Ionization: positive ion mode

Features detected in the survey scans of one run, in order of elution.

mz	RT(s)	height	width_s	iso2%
313.132	282	1.5e1	4	-
171.993	282	1.4e1	4	-
100.516	283	1.1e1	3	-
159.970	284	1.2e1	3	-
102.020	284	1.7e1	13	-
115.973	284	1.3e1	4	-
503.150	285	6.1e0	2	-
186.956	285	3.9e1	8	-
479.095	286	1.9e1	4	-
172.001	286	1.4e1	5	-
321.057	286	3.0e1	4	-
112.518	287	5.1e0	4	-
141.963	288	4.7e1	9	-
158.004	288	3.4e1	15	-
169.980	289	1.9e1	3	-
114.977	289	1.3e1	4	-
142.963	289	1.1e1	3	-
577.133	289	3.5e1	6	-
207.061	289	1.5e1	4	-
595.127	290	4.9e1	12	-
156.968	290	1.0e1	4	-
100.515	290	9.1e0	5	-
159.965	290	1.1e1	4	-
147.047	291	4.2e1	3	-
679.054	291	2.6e1	3	-
856.087	291	2.6e1	3	-
758.311	291	1.3e1	3	-
398.043	291	1.7e1	3	-
813.115	292	2.6e1	4	-
1624.196	292	2.1e1	4	-
777.095	292	1.8e1	4	-
816.128	292	9.1e0	5	-
827.088	292	3.3e1	5	-
772.684	292	3.0e1	3	-
798.124	292	2.6e1	4	-
1565.205	292	2.6e1	3	-
775.572	292	2.3e1	4	-
870.062	292	1.4e1	4	-
769.137	292	6.1e0	4	-
413.048	293	4.1e1	3	-
770.143	293	3.3e1	5	-
786.139	293	1.4e1	5	-
914.047	293	1.4e1	3	-
1257.140	293	9.1e0	3	-
130.016	294	1.7e1	5	-
385.114	294	4.8e1	3	-
509.106	295	2.5e1	3	-
143.038	295	1.0e1	7	-
141.961	295	3.9e1	3	-
175.151	296	2.2e1	3	-
126.961	296	8.1e0	4	-
154.993	297	1.8e1	5	-
158.008	297	3.7e1	5	-
171.993	297	1.8e1	4	-
184.972	297	1.3e1	3	-
100.516	298	1.8e1	7	-
273.159	298	7.2e0	4	-
102.018	299	2.3e1	5	-
117.942	299	1.0e1	5	-
139.990	300	1.1e1	9	-
595.136	301	3.6e1	6	-
130.013	301	1.8e1	8	-
141.961	301	4.7e1	6	-
738.063	302	1.7e1	3	-
578.111	302	1.6e1	6	-
596.128	302	1.5e1	2	-
331.073	303	2.0e1	3	-
655.149	303	3.6e1	4	-
114.975	303	1.2e1	16	-
143.967	303	9.1e0	3	-
223.986	303	6.1e0	6	-
100.511	304	9.4e0	3	-
129.964	304	7.6e0	3	-
177.057	306	1.1e1	4	-
158.004	306	3.5e1	10	-
111.990	306	2.3e1	15	-
100.516	307	9.1e0	5	-
143.046	307	7.1e0	8	-
569.130	308	9.3e0	3	-
802.178	309	3.7e1	3	-
787.166	309	2.1e1	4	-
137.966	309	8.1e0	4	-
140.959	309	7.1e0	3	-
154.994	310	1.9e1	9	-
159.972	310	1.4e1	12	-
156.969	310	1.2e1	7	-
303.871	310	7.1e0	3	-
169.979	311	2.4e1	9	-
186.958	312	3.6e1	4	-
110.025	312	1.7e1	16	-
186.955	313	4.7e1	13	-
105.040	315	1.8e1	3	-
139.983	315	8.1e0	4	-
182.967	316	1.7e1	5	-
117.941	316	8.0e0	4	-
171.995	316	1.6e1	8	-
145.943	317	1.5e1	6	-
354.077	317	3.1e1	4	-
139.989	317	1.0e1	5	-
199.986	317	6.1e0	3	-
757.140	318	2.6e1	4	-
496.318	318	1.4e1	4	-
426.005	318	8.1e0	5	-
590.043	318	3.1e1	4	-
633.040	318	2.7e1	4	-
1041.097	318	2.3e1	4	-
522.215	318	2.0e1	4	-
130.016	318	1.7e1	4	-
605.050	318	1.3e1	5	-
589.040	319	2.2e1	4	-
143.962	319	1.1e1	3	-
102.091	319	8.1e0	4	-
141.965	320	4.6e1	5	-
117.936	320	1.1e1	6	-
111.525	320	9.1e0	5	-
112.022	320	2.0e1	13	-
171.993	321	1.3e1	2	-
145.931	321	1.3e1	9	-
169.981	322	1.9e1	9	-
154.996	323	2.3e1	3	-
159.967	323	1.2e1	5	-
115.971	323	1.2e1	11	-
130.012	324	1.6e1	6	-
241.879	324	1.3e1	4	-
139.992	325	7.9e0	7	-
100.515	326	1.0e1	6	-
102.024	326	2.0e1	6	-
114.979	327	1.3e1	6	-
130.019	327	1.8e1	5	-
112.020	330	2.4e1	14	-
112.961	330	1.0e1	8	-
847.159	330	7.1e0	5	-
331.070	331	4.2e1	3	-
158.005	331	4.0e1	19	-
156.969	331	1.0e1	3	-
746.160	331	2.4e1	4	-
771.153	332	1.9e1	4	-
159.964	332	1.6e1	8	-
177.051	332	1.0e1	4	-
558.115	332	5.1e0	4	-
557.130	333	2.8e1	3	-
117.969	333	9.7e0	5	-
145.935	334	1.3e1	11	-
313.902	334	1.0e1	5	-
102.020	335	2.0e1	4	-
184.986	335	1.3e1	3	-
117.963	335	8.8e0	5	-
111.525	335	7.1e0	4	-
186.956	336	4.2e1	6	-
115.972	337	1.9e1	5	-
159.964	337	1.5e1	5	-
110.024	338	2.2e1	12	-
156.973	338	1.9e1	2	-
130.009	338	1.6e1	8	-
208.944	338	6.1e0	5	-
137.980	339	7.1e0	4	-
149.951	339	6.1e0	13	-
719.165	339	4.9e1	4	-
599.267	339	3.1e1	3	-
169.975	339	2.7e1	6	-
143.966	339	1.1e1	6	-
111.989	340	2.5e1	29	-
171.999	341	1.6e1	5	-
143.961	341	1.0e1	7	-
112.019	341	2.0e1	6	-
130.013	341	1.8e1	7	-
391.278	341	7.1e0	3	-
493.095	342	1.9e1	4	-
741.164	342	1.6e1	4	-
711.149	342	1.2e1	3	-
423.161	342	1.2e1	2	-
143.044	343	1.1e1	3	-
145.939	343	1.5e1	4	-
771.156	345	4.6e1	5	-
258.883	345	7.1e0	5	-
112.023	345	2.6e1	10	-
258.874	345	1.1e1	5	-
117.945	346	1.0e1	4	-
102.015	347	1.6e1	6	-
100.510	347	1.1e1	5	-
115.971	347	1.7e1	5	-
112.961	347	1.3e1	13	-
177.052	347	6.1e0	9	-
156.968	348	1.5e1	4	-
140.999	349	6.1e0	4	-
143.043	351	7.1e0	4	-
111.523	351	8.1e0	8	-
112.019	352	1.8e1	3	-
158.006	353	3.5e1	17	-
100.516	353	1.6e1	9	-
171.991	353	1.6e1	7	-
236.156	353	6.1e0	5	-
117.961	353	6.1e0	5	-
102.018	353	1.4e1	8	-
145.930	353	1.3e1	4	-
117.935	353	6.1e0	6	-
233.981	354	1.5e1	4	-
121.031	355	1.5e1	5	-
140.963	355	8.1e0	5	-
169.980	356	2.2e1	11	-
